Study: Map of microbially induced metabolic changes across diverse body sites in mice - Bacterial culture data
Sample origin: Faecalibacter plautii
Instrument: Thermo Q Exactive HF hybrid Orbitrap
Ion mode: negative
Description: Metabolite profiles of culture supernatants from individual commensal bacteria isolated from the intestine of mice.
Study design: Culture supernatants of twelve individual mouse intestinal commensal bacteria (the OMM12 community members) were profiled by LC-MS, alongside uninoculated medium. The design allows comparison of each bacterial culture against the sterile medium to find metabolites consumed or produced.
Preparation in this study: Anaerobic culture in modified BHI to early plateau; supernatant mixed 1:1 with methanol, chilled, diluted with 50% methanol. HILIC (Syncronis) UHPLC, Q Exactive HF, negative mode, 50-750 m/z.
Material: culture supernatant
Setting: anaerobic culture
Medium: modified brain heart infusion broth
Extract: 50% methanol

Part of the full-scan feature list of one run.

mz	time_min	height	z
98.972	5.97	3.0e4	-
471.259	5.97	2.7e4	1
285.111	5.97	1.7e4	-
482.260	5.97	1.6e4	-
342.129	5.97	1.3e4	-
180.899	5.98	7.8e4	-
516.181	5.98	4.1e4	1
339.166	5.98	2.7e4	1
338.857	5.98	1.6e4	-
174.001	5.98	1.4e4	-
129.019	6.00	7.2e4	-
228.062	6.00	5.6e4	1
173.008	6.00	4.9e4	-
463.179	6.00	2.9e4	1
85.029	6.00	2.4e4	-
362.134	6.00	2.0e4	-
262.092	6.00	1.9e4	-
194.990	6.00	1.5e4	-
243.097	6.00	1.5e4	-
136.909	6.01	3.4e4	-
314.134	6.01	3.3e4	-
182.896	6.01	2.1e4	-
170.870	6.01	1.1e4	-
327.130	6.02	7.6e4	1
116.928	6.03	7.3e4	-
144.943	6.03	6.8e4	-
229.118	6.03	4.0e4	1
231.043	6.03	3.4e4	-
129.016	6.03	2.8e4	-
465.158	6.03	2.3e4	1
192.932	6.03	1.7e4	-
104.035	6.03	1.5e4	-
360.122	6.03	1.3e4	-
296.124	6.03	1.1e4	-
336.857	6.05	4.2e4	-
186.113	6.05	1.8e4	-
404.145	6.05	1.7e4	-
296.064	6.05	1.4e4	-
259.056	6.05	1.3e4	-
404.844	6.05	1.1e4	-
235.925	6.06	5.6e4	-
491.153	6.07	5.8e4	1
355.161	6.07	5.4e4	1
553.122	6.07	3.0e4	1
543.166	6.07	2.9e4	1
559.140	6.07	1.7e4	1
341.226	6.07	1.6e4	-
314.207	6.07	1.5e4	-
98.906	6.07	1.4e4	-
100.953	6.07	1.3e4	-
259.129	6.07	1.2e4	-
454.194	6.07	1.2e4	-
360.195	6.08	1.3e4	-
191.931	6.10	4.9e4	-
253.082	6.10	2.0e4	-
147.941	6.10	1.9e4	-
409.217	6.10	1.4e4	-
340.223	6.11	9.0e4	-
116.928	6.11	7.0e4	-
311.100	6.11	3.2e4	-
327.063	6.11	2.1e4	-
396.212	6.11	1.8e4	-
468.244	6.11	1.3e4	-
118.930	6.11	1.3e4	-
379.087	6.11	1.2e4	-
188.932	6.12	1.0e5	-
369.176	6.12	4.8e4	1
378.126	6.12	3.8e4	1
201.037	6.12	2.8e4	-
299.097	6.12	1.9e4	-
394.100	6.12	1.5e4	-
89.040	6.12	1.3e4	-
258.097	6.12	1.2e4	-
399.187	6.12	1.0e4	-
414.064	6.13	3.1e4	-
388.117	6.13	2.9e4	-
306.093	6.13	2.7e4	-
302.150	6.13	2.3e4	-
274.889	6.13	2.2e4	-
123.911	6.13	2.0e4	-
503.285	6.13	1.7e4	1
362.134	6.13	1.6e4	-
229.045	6.15	3.7e4	-
150.055	6.15	3.6e4	-
112.963	6.15	2.7e4	-
172.985	6.15	2.1e4	-
293.149	6.15	1.9e4	-
113.007	6.16	3.3e4	-
242.077	6.16	2.1e4	-
295.111	6.17	2.5e4	-
247.111	6.17	1.9e4	-
113.008	6.18	2.5e4	-
314.207	6.18	2.5e4	-
391.172	6.18	1.4e4	-
396.187	6.18	1.3e4	-
384.212	6.18	1.1e4	-
459.154	6.19	5.0e4	1
352.161	6.19	2.2e4	-
481.135	6.19	1.3e4	-
299.100	6.19	1.3e4	-
158.014	6.19	1.2e4	-
365.138	6.19	1.1e4	-
283.126	6.21	7.1e4	1
112.963	6.21	6.1e4	-
273.071	6.21	1.9e4	-
351.113	6.21	1.6e4	-
303.134	6.21	1.1e4	-
363.113	6.22	3.3e4	1
350.132	6.22	1.8e4	-
321.030	6.22	1.7e4	-
426.836	6.22	1.6e4	-
431.100	6.22	1.5e4	-
464.124	6.22	1.0e4	-
275.025	6.22	1.0e4	-
342.876	6.23	6.0e4	-
253.043	6.23	5.8e4	1
329.114	6.23	3.0e4	-
396.137	6.23	2.8e4	-
303.061	6.23	1.1e4	-
408.210	6.23	1.1e4	-
283.119	6.24	3.9e4	1
267.091	6.24	3.1e4	-
151.996	6.24	3.0e4	-
394.194	6.24	2.4e4	1
112.975	6.24	1.7e4	-
472.831	6.24	1.2e4	-
400.086	6.24	1.1e4	-
397.101	6.24	1.0e4	-
113.007	6.25	1.0e5	-
410.863	6.25	9.7e4	-
358.179	6.25	3.6e4	1
299.918	6.25	3.1e4	-
634.322	6.25	1.5e4	-
165.902	6.25	1.1e4	-
84.990	6.26	9.8e4	-
104.953	6.26	6.4e4	-
293.149	6.26	5.4e4	1
129.975	6.26	3.3e4	-
123.911	6.26	3.2e4	-
361.136	6.26	1.6e4	-
243.061	6.26	1.3e4	-
273.123	6.26	1.0e4	-
113.007	6.27	9.7e4	-
331.126	6.27	3.5e4	-
330.898	6.27	1.2e4	-
378.163	6.27	1.0e4	-
263.139	6.28	8.9e4	1
399.113	6.28	1.5e4	-
112.975	6.30	2.3e4	3
112.996	6.30	2.0e4	-
152.977	6.31	1.5e4	-
425.202	6.31	1.2e4	-
113.008	6.32	9.4e4	-
224.998	6.32	3.9e4	-
314.134	6.32	2.9e4	-
396.889	6.32	2.7e4	-
112.978	6.32	2.6e4	-
316.165	6.32	1.6e4	-
219.983	6.32	1.6e4	-
462.181	6.32	1.0e4	-
112.976	6.33	2.9e4	-
112.975	6.33	2.7e4	-
146.908	6.33	1.7e4	-
179.879	6.33	1.4e4	-
512.920	6.33	1.2e4	-
211.081	6.34	4.9e4	-
355.957	6.34	2.4e4	-
256.919	6.34	2.0e4	-
423.944	6.34	1.8e4	-
464.876	6.34	1.5e4	-
680.843	6.34	1.2e4	-
356.006	6.35	6.7e4	1
598.850	6.35	5.9e4	-
287.970	6.35	3.1e4	-
496.947	6.35	2.0e4	-
664.869	6.35	1.9e4	-
300.119	6.35	1.3e4	-
396.893	6.35	1.2e4	-
662.827	6.35	1.1e4	-
220.964	6.35	1.1e4	-
689.833	6.35	1.1e4	-
318.950	6.36	7.9e4	-
235.119	6.36	3.0e4	-
248.886	6.36	2.9e4	-
706.850	6.36	1.9e4	-
180.927	6.36	1.7e4	-
670.039	6.36	1.3e4	-
657.886	6.37	2.6e4	1
234.100	6.37	1.9e4	-
100.933	6.37	1.6e4	-
316.841	6.37	1.6e4	-
690.876	6.37	1.5e4	-
674.854	6.37	1.5e4	-
279.108	6.38	8.6e4	1
564.934	6.38	1.2e4	-
332.999	6.38	1.1e4	-
698.863	6.39	2.0e4	-
630.875	6.39	1.3e4	-
748.830	6.39	1.3e4	-
489.270	6.40	1.0e5	1
